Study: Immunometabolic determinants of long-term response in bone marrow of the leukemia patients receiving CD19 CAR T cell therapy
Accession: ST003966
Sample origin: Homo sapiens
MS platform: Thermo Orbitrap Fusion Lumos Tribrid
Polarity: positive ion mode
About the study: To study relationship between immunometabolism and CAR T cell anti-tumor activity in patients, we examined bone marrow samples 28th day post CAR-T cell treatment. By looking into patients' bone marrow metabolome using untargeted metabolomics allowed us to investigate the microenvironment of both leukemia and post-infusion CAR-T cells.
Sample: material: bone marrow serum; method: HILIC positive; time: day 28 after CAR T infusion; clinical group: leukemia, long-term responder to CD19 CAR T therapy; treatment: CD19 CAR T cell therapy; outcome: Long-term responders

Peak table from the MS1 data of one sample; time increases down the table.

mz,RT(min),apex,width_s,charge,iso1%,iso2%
403.357,1.36,1.4e6,6,1,38,-
197.190,1.36,1.0e6,3,-,-,-
421.331,1.36,8.9e5,5,-,-,-
573.451,1.36,7.9e5,5,1,33,-
389.341,1.36,7.7e5,8,-,-,-
567.461,1.36,7.3e5,5,-,-,-
133.101,1.36,7.2e5,8,-,-,-
377.341,1.36,6.1e5,4,-,-,-
163.148,1.36,5.3e5,8,-,-,-
427.167,1.36,4.7e5,19,-,-,-
483.385,1.36,4.5e5,5,-,-,-
261.206,1.36,4.2e5,3,-,-,-
165.127,1.36,4.2e5,7,-,-,-
432.355,1.36,4.1e5,3,-,-,-
137.096,1.36,4.0e5,9,-,-,-
258.206,1.36,3.8e5,16,-,-,-
139.112,1.36,3.6e5,3,-,-,-
275.201,1.36,3.5e5,7,-,-,-
413.342,1.36,3.5e5,5,-,-,-
545.420,1.36,3.5e5,3,-,-,-
125.096,1.36,3.3e5,7,-,-,-
227.201,1.36,2.8e5,6,-,-,-
419.388,1.36,2.8e5,8,-,-,-
438.379,1.36,2.7e5,11,-,-,-
617.433,1.36,2.7e5,10,-,-,-
550.454,1.36,2.7e5,7,-,-,-
265.216,1.36,2.6e5,6,-,-,-
589.446,1.36,2.6e5,3,-,-,-
137.132,1.36,2.6e5,5,-,-,-
117.070,1.36,2.1e5,12,-,-,-
593.477,1.37,1.8e6,5,1,41,-
386.275,1.37,1.6e6,4,-,-,-
295.227,1.37,1.5e6,7,1,18,-
445.331,1.37,8.5e5,4,-,-,-
439.342,1.37,7.8e5,3,-,-,-
179.143,1.37,7.1e5,8,-,-,-
591.461,1.37,6.3e5,5,1,43,-
441.357,1.37,6.3e5,4,-,-,-
508.400,1.37,6.3e5,4,-,-,-
482.384,1.37,6.0e5,6,-,-,-
241.180,1.37,6.0e5,12,-,-,-
352.321,1.37,5.9e5,109,-,-,-
531.441,1.37,5.7e5,4,-,-,-
551.467,1.37,5.1e5,9,-,-,-
433.331,1.37,4.6e5,6,-,-,-
243.195,1.37,3.9e5,3,-,-,-
391.284,1.37,3.7e5,8,-,-,-
307.263,1.37,3.6e5,7,-,-,-
259.191,1.37,3.2e5,8,-,-,-
322.295,1.37,2.9e5,23,-,-,-
155.107,1.37,2.7e5,4,-,-,-
177.091,1.37,2.7e5,27,-,-,-
461.363,1.37,2.5e5,5,-,-,-
552.426,1.37,2.5e5,3,-,-,-
447.347,1.38,1.8e6,5,1,34,-
491.373,1.38,1.7e6,5,1,34,-
483.368,1.38,1.7e6,3,-,-,-
267.180,1.38,1.5e6,4,-,-,-
537.415,1.38,1.5e6,5,1,48,-
463.342,1.38,1.5e6,5,1,28,-
74.096,1.38,1.5e6,8,-,-,-
493.389,1.38,1.4e6,7,1,38,-
517.388,1.38,1.2e6,6,1,50,-
477.394,1.38,1.0e6,5,1,29,-
475.378,1.38,1.0e6,5,1,36,-
473.362,1.38,9.4e5,5,1,32,-
429.336,1.38,9.1e5,3,1,24,-
401.342,1.38,7.1e5,5,-,-,-
419.316,1.38,6.9e5,5,-,-,-
123.080,1.38,5.9e5,15,-,-,-
419.352,1.38,5.8e5,6,-,-,-
221.154,1.38,5.1e5,14,-,-,-
147.117,1.38,5.1e5,8,-,-,-
584.488,1.38,4.8e5,4,-,-,-
559.393,1.38,4.6e5,6,-,-,-
451.378,1.38,4.6e5,4,-,-,-
403.321,1.38,4.6e5,4,-,-,-
407.316,1.38,4.6e5,3,-,-,-
453.357,1.38,4.3e5,5,-,-,-
387.326,1.38,4.0e5,6,-,-,-
284.207,1.38,4.0e5,7,-,-,-
569.477,1.38,4.0e5,3,-,-,-
515.370,1.38,3.8e5,11,-,-,-
131.086,1.38,3.4e5,8,-,-,-
395.206,1.38,3.4e5,22,-,-,-
415.321,1.38,3.3e5,5,-,-,-
111.080,1.38,3.3e5,8,-,-,-
100.071,1.38,3.2e5,7,-,-,-
319.263,1.38,3.2e5,4,-,-,-
191.143,1.38,3.1e5,11,-,-,-
505.351,1.38,3.1e5,4,-,-,-
177.164,1.38,3.0e5,4,-,-,-
375.326,1.38,3.0e5,7,-,-,-
211.169,1.38,3.0e5,7,-,-,-
586.504,1.38,3.0e5,3,-,-,-
530.372,1.38,2.9e5,4,-,-,-
405.300,1.38,2.8e5,2,-,-,-
411.325,1.38,2.7e5,5,-,-,-
87.044,1.38,2.4e5,28,-,-,-
212.164,1.38,2.2e5,6,-,-,-
